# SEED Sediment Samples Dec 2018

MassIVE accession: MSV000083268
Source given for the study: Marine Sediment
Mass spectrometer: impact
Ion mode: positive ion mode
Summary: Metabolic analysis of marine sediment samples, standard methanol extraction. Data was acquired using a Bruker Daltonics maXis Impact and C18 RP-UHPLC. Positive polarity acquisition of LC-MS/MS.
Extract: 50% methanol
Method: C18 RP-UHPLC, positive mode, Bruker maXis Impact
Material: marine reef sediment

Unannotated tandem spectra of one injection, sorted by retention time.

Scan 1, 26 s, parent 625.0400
331.9537 12
393.9708 24
413.9768 16
415.9739 16
455.9886 24
475.9927 23
477.9893 44
540.0070 119
541.0087 16
558.0158 38
622.0287 999
623.0319 176

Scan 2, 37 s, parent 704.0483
602.0229 108
644.0112 999
645.0151 140
646.0223 54

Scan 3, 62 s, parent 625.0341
331.9544 12
351.9608 11
393.9704 25
413.9767 19
415.9716 20
455.9881 25
475.9953 25
477.9904 40
540.0060 115
541.0101 13
558.0156 34
622.0289 999
623.0323 187

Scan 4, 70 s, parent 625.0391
331.9526 11
351.9599 10
393.9711 25
413.9764 16
415.9720 14
455.9886 21
475.9951 27
477.9877 44
540.0058 120
541.0109 15
558.0170 33
622.0291 999
623.0317 181

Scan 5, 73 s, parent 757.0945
136.0727 247
137.0735 35
387.0321 40
644.0102 999
645.0143 201

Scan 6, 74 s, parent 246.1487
69.0705 12
96.0813 86
114.0922 60
124.0069 11
133.0646 177
136.0731 999
137.0753 13
142.0696 318
151.0752 920
152.0375 258
152.0713 11
153.0428 21
154.0832 20
160.0805 478
162.0774 16
170.0484 478
171.0519 38
188.0586 333
189.0607 28
199.1133 43
206.0689 135

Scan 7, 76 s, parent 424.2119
84.9599 55
152.0381 41
170.0480 50
188.0586 39
198.0434 934
199.0473 92
200.0415 11
202.0382 10
206.0701 29
216.0540 999
217.0573 93
218.0566 12
220.0455 13
234.0653 402
235.0678 37
265.1221 68
266.1231 10
283.1326 70
301.1421 53
311.1275 348
312.1313 56
313.1322 12
329.1393 104
330.1407 27

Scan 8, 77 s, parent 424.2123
84.9592 39
152.0376 34
170.0480 63
188.0605 39
198.0435 919
199.0459 87
200.0468 13
206.0714 19
216.0543 999
217.0578 85
218.0576 10
234.0646 383
235.0681 37
265.1227 57
266.1266 13
283.1332 70
284.1368 11
301.1434 56
302.1484 11
311.1273 335
312.1299 57
329.1381 102
330.1421 22

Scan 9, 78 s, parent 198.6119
84.9595 387
96.0832 109
133.0641 134
142.0170 63
150.0242 49
151.0748 385
152.0379 687
160.0267 53
160.0809 97
170.0490 999
176.9800 63
186.0204 123
188.0588 424

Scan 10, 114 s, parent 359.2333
187.0945 30
211.1064 35
237.1457 91
246.1474 438
247.1536 39
249.1565 999
250.1580 60
265.1218 159
283.1329 181
301.1431 96
311.1292 61
329.1340 36

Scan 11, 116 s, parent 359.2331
237.1459 75
246.1485 439
249.1571 999
250.1637 87
255.1545 39
265.1231 187
283.1322 209
287.1208 40
301.1427 114
302.1520 43
311.1272 124
329.1428 41

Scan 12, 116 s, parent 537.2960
249.1565 159
265.1235 257
283.1368 155
301.1412 134
311.1268 999
312.1315 172
313.1291 55
329.1395 573
330.1387 62
491.2881 199
492.2868 56

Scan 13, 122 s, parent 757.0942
136.0738 193
644.0089 999
645.0121 123
646.0097 55

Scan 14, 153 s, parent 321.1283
100.9905 52
145.0162 84
163.0286 48
189.0432 132
207.0525 75
233.0726 51
251.0818 42
261.1313 432
277.0955 79
319.1360 999
321.1316 98

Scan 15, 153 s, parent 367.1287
100.9914 123
119.0012 79
145.0170 233
146.0193 39
163.0272 212
181.0422 59
189.0427 485
207.0534 413
208.0570 44
215.0619 47
225.0657 52
231.0521 40
233.0695 681
251.0794 596
259.0845 121
277.0958 750
278.0977 109
279.1010 38
296.1092 36
321.1223 999
322.1276 99
323.1241 59

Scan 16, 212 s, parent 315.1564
139.0537 142
145.0164 502
161.0663 304
174.0723 234
189.0442 578
196.0851 277
205.0908 150
207.0541 456
218.1002 277
228.1418 157
233.0687 826
234.0729 142
238.1495 122
246.1485 184
251.0788 211
259.0831 168
262.1223 198
271.1314 138
277.0957 464
293.1417 749
315.1547 999

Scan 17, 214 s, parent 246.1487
148.0052 79
160.9919 41
161.0593 51
164.0813 38
166.0158 71
174.1036 93
183.0418 57
183.1122 68
184.0315 51
184.1172 45
187.1046 59
197.1275 40
201.0579 42
201.1255 125
206.1270 55
210.1328 149
215.1309 48
219.1325 160
221.1302 37
224.1401 91
228.1386 639
229.1328 44
237.1420 999
246.1471 492

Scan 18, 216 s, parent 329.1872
89.0595 737
133.0860 999
177.1128 367

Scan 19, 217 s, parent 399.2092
115.9602 113
277.0949 166
361.1925 149
374.1891 143
393.2096 103
396.7028 103
397.2072 110
399.2090 999

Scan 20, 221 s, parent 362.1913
362.1893 999
362.2477 587

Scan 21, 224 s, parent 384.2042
89.0610 144
114.0903 23
133.0855 55
174.0737 22
177.1126 84
189.0439 31
191.0450 23
233.0683 37
251.0758 45
277.0932 28
278.1017 22
381.1941 24
381.6980 38
382.1929 25
384.2046 999

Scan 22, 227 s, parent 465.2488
89.0603 49
133.0842 20
233.0772 17
305.1555 26
317.1505 20
349.1851 22
393.2074 31
405.2049 37
437.2366 44
440.2240 21
449.2333 35
462.2403 168
462.7431 81
463.2440 57
463.3250 403
465.2486 999

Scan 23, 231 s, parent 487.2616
187.1044 38
229.1261 37
233.0661 46
484.2493 151
484.2943 38
487.2611 999

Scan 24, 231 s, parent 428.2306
89.0598 110
133.0883 102
177.1116 81
425.2176 79
428.2313 999

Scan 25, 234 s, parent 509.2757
133.0858 83
144.0769 60
506.2695 201
506.7712 104
509.2718 999

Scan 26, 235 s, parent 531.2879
89.0599 36
133.0867 42
187.0959 15
231.1221 10
233.0712 10
393.2130 22
405.2027 11
437.2379 23
481.2663 34
482.2620 11
528.2777 78
528.7799 62
529.2858 25
531.2877 999

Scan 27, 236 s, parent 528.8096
449.2396 999

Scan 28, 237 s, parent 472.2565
89.0599 73
114.0914 43
447.2368 38
469.7535 43
472.2561 999

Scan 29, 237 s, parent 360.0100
114.0881 57
166.1583 59
187.1033 59
209.1640 54
219.1344 72
228.1387 176
236.1339 70
237.1421 238
246.1491 108
259.1379 61
266.1634 49
270.1648 68
278.1792 73
279.1734 82
282.1732 73
291.0984 65
305.6998 53
309.7032 62
323.2133 135
323.7180 82
332.2159 278
332.7180 99
341.2244 655
341.7235 340
342.2263 56
350.2262 999
350.7270 529
351.2299 102

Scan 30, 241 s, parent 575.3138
114.0910 38
572.3122 51
573.3257 30
575.3126 999

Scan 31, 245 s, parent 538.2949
310.9323 52
535.7937 52
538.2949 999

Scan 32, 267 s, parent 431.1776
124.9372 141
185.1144 42
287.0629 126
288.0670 11
431.1780 999

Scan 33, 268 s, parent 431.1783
124.9373 149
142.9465 6
185.1147 46
287.0634 125
288.0654 14
431.1778 999

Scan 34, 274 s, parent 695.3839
693.3641 34
695.3844 999

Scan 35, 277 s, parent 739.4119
215.1294 33
739.4067 999

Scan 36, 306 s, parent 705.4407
644.0134 216
645.0175 49
646.0222 43
703.4133 35
705.4429 999

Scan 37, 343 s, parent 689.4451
226.9494 20
307.2241 33
323.2567 45
324.2661 19
409.1670 24
687.4318 70
689.4448 999

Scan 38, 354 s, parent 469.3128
127.0342 10
129.0537 12
171.0631 65
173.0779 38
259.1147 569
260.1181 70
261.1289 59
262.1320 10
319.2222 8
321.2406 16
363.2500 10
364.2543 6
365.2623 13
467.2930 9
469.3132 999

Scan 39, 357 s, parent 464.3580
135.1159 45
194.9344 47
215.0880 273
217.1074 42
259.1155 999
261.1330 156

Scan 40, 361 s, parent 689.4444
226.9512 55
323.2563 40
687.4329 440
689.4429 999

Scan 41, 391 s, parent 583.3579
128.9580 60
226.9518 46
307.2612 107
580.8591 52
583.3554 999

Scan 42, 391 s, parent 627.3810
226.9526 62
307.2617 57
542.0180 67
624.0311 568
624.3553 50
625.0298 176
625.3849 46
627.3827 999

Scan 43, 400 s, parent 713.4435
158.9626 19
371.1624 22
713.4452 999

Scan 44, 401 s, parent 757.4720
140.0680 34
226.9533 44
644.0137 36
757.4719 999

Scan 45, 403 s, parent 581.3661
581.3661 999

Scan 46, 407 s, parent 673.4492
200.9536 8
226.9535 8
307.2648 7
670.4175 17
671.4413 9
673.4500 999

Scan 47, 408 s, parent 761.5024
352.8995 29
761.5022 999

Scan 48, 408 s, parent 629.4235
158.9620 10
288.9192 9
626.3885 22
627.3947 22
629.4232 999

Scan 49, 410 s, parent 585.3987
128.9518 52
547.1558 61
558.0093 44
582.3715 104
585.3966 999

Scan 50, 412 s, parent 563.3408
158.9632 99
226.9534 49
227.1992 104
283.2221 31
307.2658 57
563.3409 999

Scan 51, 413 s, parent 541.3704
227.1998 999
475.2856 624
475.7993 430
